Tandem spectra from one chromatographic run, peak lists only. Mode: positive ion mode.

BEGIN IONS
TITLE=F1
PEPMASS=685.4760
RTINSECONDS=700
135.053 30
225.035 23
226.950 100
243.940 26
275.161 28
305.167 37
331.185 25
362.925 37
400.206 22
407.277 24
413.349 22
417.263 25
450.524 25
480.901 25
481.822 23
551.948 25
621.463 33
626.314 23
652.921 24
666.458 26
683.415 24
683.613 40
END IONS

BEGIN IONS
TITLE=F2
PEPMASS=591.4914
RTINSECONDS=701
155.174 25
178.091 25
179.065 30
184.886 31
201.068 24
244.973 24
252.870 23
279.224 22
286.309 31
295.119 25
312.320 32
350.244 22
388.847 38
390.861 25
529.489 23
549.342 25
561.081 27
572.491 24
576.562 50
588.545 34
589.389 100
589.439 79
END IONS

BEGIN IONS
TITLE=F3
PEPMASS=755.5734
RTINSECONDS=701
226.948 5
447.905 3
469.274 4
470.292 3
527.317 3
605.602 3
621.478 3
689.564 3
694.354 3
695.336 4
696.345 3
709.378 8
710.379 39
711.379 100
711.491 3
712.378 69
713.384 16
714.385 5
752.408 8
753.407 3
753.495 5
753.581 4
END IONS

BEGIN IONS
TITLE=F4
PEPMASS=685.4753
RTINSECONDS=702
158.960 75
226.947 100
242.925 41
243.951 49
291.189 40
309.158 42
311.927 43
337.240 56
347.765 47
362.930 53
379.915 52
393.258 43
430.911 60
587.404 41
602.491 49
620.586 42
621.022 43
621.462 41
622.469 74
681.512 69
683.604 62
683.651 58
END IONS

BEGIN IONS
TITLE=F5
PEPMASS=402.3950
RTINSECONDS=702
105.068 16
111.967 21
133.088 14
150.090 100
150.113 25
258.146 18
350.245 16
358.925 21
399.268 17
END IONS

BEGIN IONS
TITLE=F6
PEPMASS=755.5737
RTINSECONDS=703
112.049 9
158.959 8
199.027 7
224.141 7
226.948 13
257.165 8
470.288 6
642.433 7
656.336 6
686.428 7
694.346 7
695.353 14
696.357 8
702.867 7
710.384 49
711.380 100
711.561 6
712.178 10
712.382 84
713.383 36
715.404 7
753.407 9
END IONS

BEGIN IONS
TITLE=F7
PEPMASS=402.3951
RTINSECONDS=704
92.985 17
150.089 100
151.091 34
152.095 14
152.157 17
336.989 16
355.194 14
361.975 16
362.342 16
383.199 18
400.204 17
400.241 12
END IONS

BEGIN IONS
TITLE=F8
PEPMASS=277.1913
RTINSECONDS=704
82.078 73
107.964 49
151.108 55
151.958 58
170.914 75
171.967 53
203.106 49
228.889 69
238.049 49
254.064 97
256.056 100
275.129 48
END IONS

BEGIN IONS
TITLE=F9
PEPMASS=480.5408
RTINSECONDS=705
111.074 20
165.096 30
172.115 21
227.959 21
228.227 41
232.904 19
242.280 20
250.216 21
252.169 22
256.261 100
257.260 47
285.300 25
354.016 25
371.172 22
413.269 21
417.096 24
437.240 24
441.286 21
450.254 27
459.030 21
477.389 20
478.529 26
END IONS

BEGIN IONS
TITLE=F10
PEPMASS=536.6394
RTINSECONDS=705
82.116 51
184.880 51
215.801 61
226.952 100
265.213 71
265.956 61
268.206 65
268.304 53
298.882 58
318.784 54
381.804 54
439.503 57
453.781 83
467.259 71
492.559 51
496.503 56
497.324 61
520.588 60
533.455 56
534.331 57
534.550 68
534.635 53
END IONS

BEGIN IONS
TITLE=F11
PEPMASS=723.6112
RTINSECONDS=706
113.090 5
226.948 16
231.134 5
251.199 5
303.174 6
456.824 5
503.865 5
527.260 5
550.378 6
561.284 5
565.550 5
566.876 5
657.277 5
658.568 5
685.431 100
686.436 55
687.444 9
687.634 5
720.502 10
721.474 16
721.518 13
721.588 5
END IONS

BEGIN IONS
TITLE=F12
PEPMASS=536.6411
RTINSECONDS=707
200.944 39
216.920 37
230.931 44
236.748 55
242.156 48
251.247 41
268.931 43
280.299 36
298.311 36
313.132 45
319.792 36
417.031 41
426.992 46
435.913 48
453.792 55
504.313 43
520.568 38
521.567 40
533.366 100
534.263 57
534.329 46
534.565 59
END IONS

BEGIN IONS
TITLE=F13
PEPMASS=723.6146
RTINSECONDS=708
146.121 7
158.958 6
226.946 15
260.932 5
269.146 5
310.310 5
413.276 5
480.512 5
495.599 6
568.787 5
622.385 5
653.456 5
685.433 100
685.678 5
686.432 52
687.431 9
703.442 5
719.616 5
720.487 10
720.824 6
721.468 13
721.538 9
END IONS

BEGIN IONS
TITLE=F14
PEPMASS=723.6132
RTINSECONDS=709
185.135 6
226.951 10
247.165 5
277.186 6
290.288 6
313.273 5
370.218 5
413.313 6
430.914 8
490.865 6
510.581 5
524.824 5
660.788 5
685.320 6
685.433 100
686.436 39
691.231 5
697.525 5
703.467 5
709.366 5
721.468 13
721.576 11
END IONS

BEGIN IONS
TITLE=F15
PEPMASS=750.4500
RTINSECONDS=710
123.078 5
158.962 5
226.950 15
243.933 4
270.309 4
485.349 6
653.307 6
694.110 5
694.550 5
695.367 6
696.349 5
702.855 5
709.377 100
709.644 4
710.380 74
710.774 5
711.375 59
712.385 34
712.455 5
746.846 9
747.480 6
748.544 8
END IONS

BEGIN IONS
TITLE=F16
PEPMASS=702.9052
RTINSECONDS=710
109.100 9
137.056 9
149.056 8
158.960 23
159.965 8
219.002 8
226.948 79
277.179 9
294.936 20
348.116 15
362.922 35
363.922 11
430.911 100
432.916 12
498.905 39
569.384 9
632.580 14
635.386 9
636.372 12
699.426 10
699.503 12
699.990 9
END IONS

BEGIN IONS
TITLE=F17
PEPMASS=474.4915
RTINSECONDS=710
116.049 29
135.001 34
167.089 42
172.115 82
174.105 34
200.958 58
224.107 31
226.948 50
272.335 30
365.195 32
370.317 30
393.209 41
410.226 34
430.337 42
434.891 32
438.268 33
471.038 40
471.110 45
471.331 100
471.704 31
472.344 91
472.485 57
END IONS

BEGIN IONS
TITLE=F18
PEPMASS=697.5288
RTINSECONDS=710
124.125 18
186.045 15
193.193 13
226.948 44
285.242 19
292.958 13
296.330 14
308.010 14
314.231 14
337.225 18
362.926 21
430.912 15
448.283 13
453.307 16
469.275 100
470.281 21
471.279 18
495.451 14
515.760 15
529.776 17
615.383 14
630.575 13
END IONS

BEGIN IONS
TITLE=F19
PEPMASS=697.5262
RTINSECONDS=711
145.045 37
158.963 37
201.161 26
207.239 24
211.200 23
219.098 23
226.947 89
285.247 32
362.925 50
430.907 74
447.285 25
469.274 100
470.278 43
471.282 34
526.237 23
566.885 44
628.547 26
632.551 28
693.477 31
694.480 26
694.534 41
695.468 23
END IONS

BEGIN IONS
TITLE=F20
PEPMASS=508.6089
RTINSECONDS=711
97.099 46
226.950 44
227.946 49
228.228 57
242.280 44
256.255 89
256.293 79
270.316 42
284.298 96
301.040 46
302.236 72
318.807 58
371.149 72
471.103 60
472.113 31
505.327 43
506.562 100
END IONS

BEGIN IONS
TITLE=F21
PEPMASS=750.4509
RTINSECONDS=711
125.934 6
266.254 5
380.262 5
397.222 5
494.589 5
496.556 5
546.905 6
570.849 6
655.303 5
702.874 5
709.375 100
710.228 5
710.382 44
711.375 52
712.386 20
713.380 8
746.507 6
746.846 6
747.931 5
748.513 8
748.592 12
748.855 7
END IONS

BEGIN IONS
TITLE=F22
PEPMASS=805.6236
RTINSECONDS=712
123.925 9
146.115 17
197.978 10
226.949 47
264.928 8
298.985 12
363.926 9
430.908 33
436.295 12
498.895 21
634.893 8
677.370 9
714.574 9
718.479 8
736.133 9
736.490 8
737.585 100
738.589 19
739.587 8
802.064 8
802.611 11
803.686 8
END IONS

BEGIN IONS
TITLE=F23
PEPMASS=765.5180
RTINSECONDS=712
158.966 10
203.179 11
218.082 12
226.951 28
362.927 16
430.912 27
463.309 10
469.277 16
483.392 10
498.893 17
523.599 11
565.436 13
566.875 10
599.168 9
634.879 13
688.668 11
689.039 15
697.480 100
698.486 43
699.505 10
763.517 13
765.511 11
END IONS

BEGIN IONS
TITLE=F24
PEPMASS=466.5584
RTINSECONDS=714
158.957 26
173.114 26
193.024 30
226.950 100
256.306 32
261.266 37
275.039 30
296.344 30
326.885 26
382.414 31
464.474 30
464.515 64
END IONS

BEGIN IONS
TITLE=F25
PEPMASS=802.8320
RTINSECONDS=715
146.115 9
158.961 22
226.950 40
315.230 15
355.117 8
362.928 14
430.909 11
445.287 8
448.333 9
467.355 8
498.899 15
522.592 22
542.403 7
566.864 10
734.438 8
734.615 15
734.767 9
735.626 12
737.584 100
738.494 8
738.593 30
799.523 8
END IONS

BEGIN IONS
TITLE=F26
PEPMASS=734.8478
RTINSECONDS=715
128.151 22
197.978 22
200.960 18
226.948 46
227.949 29
305.156 26
362.919 29
379.245 19
430.909 100
457.845 19
467.326 36
480.516 23
494.558 30
522.367 20
522.403 25
522.584 28
648.341 20
657.475 19
731.498 67
732.509 41
732.618 27
732.823 31
END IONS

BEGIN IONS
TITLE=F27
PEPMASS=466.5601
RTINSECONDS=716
129.994 73
158.967 71
172.113 91
216.920 75
226.946 71
230.904 69
242.274 71
243.288 100
259.919 89
363.251 76
367.275 78
373.211 75
398.198 65
412.463 75
415.436 100
453.338 64
464.269 65
464.519 93
464.561 62
END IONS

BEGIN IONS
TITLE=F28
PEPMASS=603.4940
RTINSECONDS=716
122.098 45
158.963 64
160.071 35
226.949 35
250.014 35
275.194 35
291.193 73
293.276 39
313.275 73
319.221 50
353.791 43
362.927 70
364.914 40
502.509 69
514.745 46
568.892 40
571.368 42
584.420 41
600.477 49
601.445 100
601.530 39
601.574 41
END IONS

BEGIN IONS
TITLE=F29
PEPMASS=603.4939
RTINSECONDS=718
109.036 16
146.121 19
158.962 36
164.916 23
207.105 14
226.950 62
242.922 14
286.859 14
291.192 39
305.160 15
313.275 36
362.923 23
502.499 20
532.469 28
533.463 26
534.473 14
561.808 17
566.896 17
600.396 22
601.443 100
601.513 15
601.562 21
END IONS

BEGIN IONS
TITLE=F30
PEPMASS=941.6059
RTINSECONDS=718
158.967 8
226.948 100
279.151 7
307.146 7
362.923 9
430.912 13
498.898 16
532.236 8
532.476 12
628.219 7
737.591 29
738.587 10
739.573 9
752.785 7
758.821 8
802.809 7
810.758 7
829.855 7
850.410 8
904.731 8
938.536 9
939.602 8
END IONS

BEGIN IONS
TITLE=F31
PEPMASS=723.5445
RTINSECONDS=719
195.179 8
203.051 8
217.086 9
223.131 9
243.075 15
251.082 8
262.242 8
267.197 10
362.932 10
469.271 37
470.280 30
495.102 10
495.292 24
497.301 10
565.412 9
583.868 12
653.490 10
685.429 100
686.436 41
687.434 15
721.477 13
721.790 9
END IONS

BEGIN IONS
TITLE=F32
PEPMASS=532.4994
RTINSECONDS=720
205.101 14
226.950 100
249.165 21
282.312 15
308.297 17
318.792 14
326.950 13
329.239 20
352.785 14
362.923 25
398.355 46
427.304 14
453.783 34
467.391 14
478.529 16
489.815 14
511.412 17
528.538 14
529.369 27
529.483 14
530.373 21
530.523 65
END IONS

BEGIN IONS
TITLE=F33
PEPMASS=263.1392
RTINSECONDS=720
151.837 23
180.976 22
185.080 22
242.871 19
243.055 26
252.861 17
261.019 18
261.128 100
END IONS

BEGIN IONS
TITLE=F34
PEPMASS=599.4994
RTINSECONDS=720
136.109 37
158.961 34
226.948 100
227.954 60
263.229 35
291.189 86
311.299 40
313.269 80
340.351 38
348.220 40
351.216 34
362.930 70
397.301 45
488.410 33
493.544 38
530.373 34
532.462 75
532.832 39
533.324 39
564.461 47
596.588 95
597.620 36
END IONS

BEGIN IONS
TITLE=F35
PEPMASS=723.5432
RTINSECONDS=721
152.078 4
158.963 6
226.953 7
252.867 5
284.285 4
339.264 5
397.273 5
431.924 5
459.397 5
469.269 20
495.287 11
496.294 7
562.510 4
634.885 5
655.430 4
685.431 100
686.435 46
687.437 7
719.816 5
720.454 6
720.509 5
721.450 8
END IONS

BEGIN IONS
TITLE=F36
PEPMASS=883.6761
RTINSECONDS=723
107.083 32
135.092 38
158.958 57
226.948 100
276.961 35
532.324 40
545.351 32
584.242 45
615.421 35
627.386 33
669.435 51
711.487 48
739.497 49
781.527 54
782.523 60
783.539 95
784.553 96
785.531 41
865.621 34
867.628 40
879.314 34
881.596 40
END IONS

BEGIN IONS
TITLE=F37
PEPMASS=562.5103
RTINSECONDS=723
158.962 55
226.951 77
241.074 26
289.153 21
294.936 41
296.338 22
306.170 24
313.270 35
362.925 55
394.870 28
399.268 29
430.908 100
452.479 21
523.370 24
526.325 28
558.008 23
559.381 41
559.423 74
559.511 49
560.243 22
560.374 38
560.518 39
END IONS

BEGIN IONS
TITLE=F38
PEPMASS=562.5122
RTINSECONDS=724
79.996 33
158.960 38
166.090 27
226.950 100
240.255 26
270.288 21
279.974 22
280.200 24
291.850 26
292.217 25
294.937 49
362.929 99
376.214 21
498.892 20
498.942 21
520.591 20
521.773 21
559.381 55
559.516 37
560.415 39
560.463 34
560.517 69
END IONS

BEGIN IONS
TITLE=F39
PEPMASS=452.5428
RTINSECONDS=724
135.115 77
156.138 83
180.985 90
188.984 85
190.976 94
212.240 77
225.251 79
226.246 92
227.103 94
229.271 79
243.934 90
395.158 88
449.335 100
END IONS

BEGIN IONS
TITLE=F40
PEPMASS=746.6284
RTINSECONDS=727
226.950 14
231.195 9
290.247 12
313.261 11
362.918 11
363.263 9
379.933 9
381.226 10
479.345 10
580.296 11
591.405 12
653.340 10
678.602 100
679.600 56
700.582 12
701.589 14
709.377 72
710.382 29
711.385 18
743.494 21
744.553 14
744.829 17
END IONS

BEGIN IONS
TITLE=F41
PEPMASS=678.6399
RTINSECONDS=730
175.065 59
207.091 74
247.168 55
261.147 63
264.837 55
268.986 55
270.971 56
311.925 55
336.928 58
349.142 59
349.276 55
375.171 59
377.221 58
404.911 55
527.466 60
548.503 59
589.459 56
675.325 59
675.465 100
675.538 64
675.605 74
676.350 55
END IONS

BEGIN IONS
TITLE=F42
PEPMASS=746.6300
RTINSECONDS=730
148.991 7
158.963 21
159.078 10
226.945 10
235.127 7
239.115 9
280.306 8
362.924 7
383.217 9
407.241 7
546.268 8
644.516 8
676.450 10
677.520 10
678.597 100
679.599 59
680.604 32
709.374 51
710.377 30
711.394 10
743.623 8
744.581 12
END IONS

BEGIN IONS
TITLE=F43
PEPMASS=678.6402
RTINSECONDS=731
251.156 39
252.906 45
263.159 46
268.977 45
319.149 44
355.310 47
367.207 42
413.212 40
430.913 41
436.276 100
437.037 53
597.466 45
598.474 40
636.423 50
644.937 41
675.471 67
675.513 95
675.522 45
675.638 43
676.465 79
676.511 51
676.754 47
END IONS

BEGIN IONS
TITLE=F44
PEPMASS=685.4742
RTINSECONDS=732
226.950 91
248.137 41
291.189 66
334.114 77
356.068 41
368.303 41
408.323 47
434.469 41
539.600 47
540.456 58
554.895 43
586.446 47
606.883 42
617.485 49
618.587 81
619.574 100
621.429 43
653.426 42
681.522 47
682.743 43
683.470 83
683.628 48
END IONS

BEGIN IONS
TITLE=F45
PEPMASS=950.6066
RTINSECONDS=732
158.963 9
215.951 8
226.950 100
259.068 7
294.936 33
314.247 7
362.921 11
387.277 8
520.587 8
555.204 13
655.162 8
678.597 40
679.593 19
700.574 7
702.586 7
726.619 8
814.575 10
904.540 9
905.487 9
907.734 7
947.447 8
948.608 8
END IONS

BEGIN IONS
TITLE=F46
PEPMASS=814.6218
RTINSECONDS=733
226.945 10
242.917 8
259.232 8
259.857 7
263.169 8
334.288 7
401.272 7
522.598 7
544.355 8
583.244 7
584.279 8
633.546 7
650.344 7
678.600 100
679.604 42
680.475 9
680.606 9
810.421 10
811.461 15
811.553 7
811.634 7
812.465 17
END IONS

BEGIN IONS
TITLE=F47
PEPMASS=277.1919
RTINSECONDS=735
169.968 100
171.962 37
179.960 31
197.936 44
215.208 46
236.056 38
239.134 38
243.102 38
254.061 40
255.058 31
256.061 27
275.161 38
END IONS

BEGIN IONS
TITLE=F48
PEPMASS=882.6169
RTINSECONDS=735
158.962 17
200.882 7
226.950 100
255.130 7
274.895 7
309.218 8
473.334 7
474.252 7
490.341 8
516.341 7
597.407 9
679.588 11
699.677 7
700.561 10
730.707 7
756.498 7
781.521 8
782.519 11
783.545 14
811.455 9
879.615 11
880.451 10
END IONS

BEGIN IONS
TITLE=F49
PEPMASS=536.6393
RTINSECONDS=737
177.986 50
197.971 38
199.984 40
200.950 41
266.288 46
328.126 42
347.194 41
360.371 38
419.357 40
431.893 41
453.787 74
471.806 43
492.550 53
497.397 45
505.293 46
533.414 71
533.462 100
533.549 45
533.826 63
534.414 51
534.446 60
534.485 50
END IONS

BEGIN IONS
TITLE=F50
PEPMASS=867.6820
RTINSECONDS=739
158.961 15
226.950 19
271.041 9
291.190 11
317.203 8
362.920 18
430.915 10
498.898 15
566.884 13
597.414 12
598.418 20
598.464 10
599.424 22
601.427 10
609.278 8
634.868 14
678.626 10
702.854 9
734.642 10
863.579 12
865.615 100
865.719 12
END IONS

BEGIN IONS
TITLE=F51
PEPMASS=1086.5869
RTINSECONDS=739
158.962 10
226.950 100
227.958 11
234.963 9
237.143 10
292.980 10
301.207 8
362.919 14
364.932 9
421.238 8
428.936 9
430.916 98
489.275 8
550.268 9
580.296 11
617.387 11
632.513 11
746.386 8
811.461 10
949.645 10
952.665 9
983.748 8
END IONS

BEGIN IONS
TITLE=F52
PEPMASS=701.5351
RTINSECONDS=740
121.843 8
158.962 11
226.949 53
251.133 8
291.190 20
348.121 11
362.924 27
411.317 9
430.912 100
432.929 15
433.292 9
445.253 12
498.902 25
566.883 24
585.440 14
634.867 9
678.402 9
697.546 10
698.548 14
699.415 11
699.497 10
699.572 13
END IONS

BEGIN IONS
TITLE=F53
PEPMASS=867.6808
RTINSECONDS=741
158.960 23
223.221 9
226.950 36
243.940 11
291.187 8
320.858 9
359.211 9
438.302 9
559.428 9
566.901 25
583.248 9
593.158 8
597.410 41
598.412 9
599.420 26
600.424 17
608.600 9
611.387 9
853.600 9
863.584 8
864.596 14
865.616 100
END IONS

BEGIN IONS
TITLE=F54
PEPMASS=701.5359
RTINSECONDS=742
158.963 13
226.949 57
227.958 7
291.189 11
352.832 8
362.924 22
430.911 100
430.967 8
431.915 10
445.260 13
498.899 35
566.885 20
585.444 11
587.462 7
612.730 7
634.432 7
635.914 7
664.932 9
698.564 12
699.411 12
699.545 8
699.754 14
END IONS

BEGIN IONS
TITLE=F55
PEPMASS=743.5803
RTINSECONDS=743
146.133 4
222.080 4
239.241 3
243.204 3
273.144 4
291.190 3
351.720 3
362.927 4
363.114 3
403.366 4
453.507 3
457.377 3
501.357 3
608.890 4
678.599 100
679.602 25
680.610 10
681.349 3
699.475 4
700.586 10
708.502 3
741.526 7
END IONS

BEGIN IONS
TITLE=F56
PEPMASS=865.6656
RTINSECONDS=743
158.958 39
226.948 82
228.954 43
250.178 47
291.195 78
320.882 43
325.232 47
347.260 44
362.917 52
459.308 42
481.189 41
497.239 49
506.465 42
534.387 44
566.871 59
597.403 61
598.411 100
599.417 47
618.583 46
635.875 39
732.445 70
811.715 51
END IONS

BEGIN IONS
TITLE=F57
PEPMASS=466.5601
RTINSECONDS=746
135.055 38
148.852 42
158.962 45
160.971 44
172.110 62
189.000 44
211.208 47
226.947 93
242.286 40
243.946 63
246.917 41
261.070 40
294.932 47
330.989 37
366.737 49
383.360 40
398.829 40
430.918 36
439.051 38
461.264 42
464.402 45
464.512 100
END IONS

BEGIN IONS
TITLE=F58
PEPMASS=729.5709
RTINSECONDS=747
130.064 10
158.970 11
175.940 10
195.098 9
226.947 11
291.191 13
292.212 12
293.142 10
301.146 9
347.232 10
353.106 10
371.160 9
430.909 16
447.895 9
503.328 9
665.573 15
685.429 100
686.433 59
687.440 24
689.413 9
726.518 10
727.515 15
END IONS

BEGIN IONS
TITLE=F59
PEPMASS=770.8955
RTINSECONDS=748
158.962 29
226.949 100
227.949 8
261.193 8
263.125 10
290.227 8
333.210 8
362.923 26
363.937 8
364.953 10
430.909 40
491.329 9
498.897 27
500.902 8
566.883 18
634.882 9
636.910 8
686.566 8
705.406 8
766.258 9
767.451 8
767.630 11
END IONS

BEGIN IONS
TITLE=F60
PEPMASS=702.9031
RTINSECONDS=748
158.962 17
176.967 12
186.125 13
226.949 78
248.055 10
279.984 11
334.095 9
353.968 10
355.066 10
362.927 35
364.930 10
391.271 10
430.912 100
495.276 9
498.894 9
526.855 10
566.890 38
586.440 11
634.856 10
635.525 9
700.532 12
700.736 10
END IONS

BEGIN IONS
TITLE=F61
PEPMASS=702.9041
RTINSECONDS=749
158.964 11
226.950 61
227.954 6
275.071 4
294.942 9
362.927 37
422.887 6
430.914 100
431.918 10
445.328 6
498.897 36
498.971 5
499.911 5
562.127 4
566.887 32
566.960 4
568.890 6
631.659 4
638.448 4
699.465 4
699.504 9
699.557 4
END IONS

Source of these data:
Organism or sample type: Cyanobacteria
Mass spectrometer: maXis
Preparation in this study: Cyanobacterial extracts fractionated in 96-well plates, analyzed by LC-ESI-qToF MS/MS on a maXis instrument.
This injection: method: LC-ESI-qToF MS/MS, maXis
Dataset: Cyanobacteria
MassIVE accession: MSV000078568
